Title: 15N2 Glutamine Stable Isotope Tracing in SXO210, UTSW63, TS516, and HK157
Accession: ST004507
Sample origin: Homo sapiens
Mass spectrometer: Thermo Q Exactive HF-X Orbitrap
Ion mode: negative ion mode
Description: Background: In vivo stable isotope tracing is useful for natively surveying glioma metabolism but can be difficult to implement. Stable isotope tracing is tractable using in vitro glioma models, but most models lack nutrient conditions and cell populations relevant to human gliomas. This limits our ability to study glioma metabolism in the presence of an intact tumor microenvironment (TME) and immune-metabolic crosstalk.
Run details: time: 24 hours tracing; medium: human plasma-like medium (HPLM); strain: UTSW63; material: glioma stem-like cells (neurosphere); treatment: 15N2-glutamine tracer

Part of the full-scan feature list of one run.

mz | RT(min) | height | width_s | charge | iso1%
224.798 | 1.09 | 2.2e5 | 7 | - | -
816.576 | 1.11 | 4.0e5 | 12 | 1 | 47
114.936 | 1.11 | 3.6e5 | 43 | - | -
305.248 | 1.11 | 3.4e5 | 8 | 1 | 32
155.010 | 1.11 | 3.4e5 | 3 | - | -
280.236 | 1.11 | 3.1e5 | 8 | 1 | 19
766.539 | 1.11 | 2.8e5 | 8 | 1 | 74
139.015 | 1.11 | 2.5e5 | 5 | - | -
75.009 | 1.11 | 2.5e5 | 43 | - | -
846.623 | 1.11 | 2.3e5 | 10 | - | -
309.153 | 1.11 | 2.2e5 | 7 | - | -
748.528 | 1.11 | 2.2e5 | 7 | 1 | 67
102.064 | 1.11 | 2.0e5 | 292 | - | -
149.994 | 1.11 | 2.0e5 | 5 | - | -
323.168 | 1.11 | 1.9e5 | 7 | - | -
309.174 | 1.11 | 1.9e5 | 7 | - | -
396.348 | 1.11 | 1.8e5 | 5 | - | -
206.163 | 1.11 | 1.7e5 | 6 | - | -
218.986 | 1.11 | 1.7e5 | 6 | - | -
70.817 | 1.11 | 1.7e5 | 8 | - | -
804.613 | 1.11 | 1.4e5 | 6 | 1 | 56
239.201 | 1.11 | 1.3e5 | 8 | - | -
295.264 | 1.11 | 1.3e5 | 8 | - | -
251.201 | 1.11 | 1.2e5 | 5 | - | -
778.576 | 1.11 | 1.1e5 | 10 | - | -
698.513 | 1.11 | 1.1e5 | 8 | - | -
138.031 | 1.11 | 1.1e5 | 8 | - | -
321.210 | 1.11 | 1.1e5 | 8 | - | -
395.389 | 1.11 | 9.8e4 | 8 | - | -
162.019 | 1.11 | 9.2e4 | 7 | - | -
91.022 | 1.11 | 9.2e4 | 9 | - | -
117.928 | 1.11 | 9.1e4 | 6 | - | -
162.030 | 1.11 | 9.0e4 | 6 | - | -
163.076 | 1.11 | 9.0e4 | 15 | - | -
212.075 | 1.11 | 8.8e4 | 6 | - | -
699.497 | 1.11 | 8.5e4 | 8 | - | -
101.042 | 1.11 | 8.0e4 | 8 | - | -
300.891 | 1.11 | 7.7e4 | 10 | - | -
239.129 | 1.11 | 5.3e4 | 8 | - | -
209.085 | 1.12 | 5.4e5 | 6 | - | -
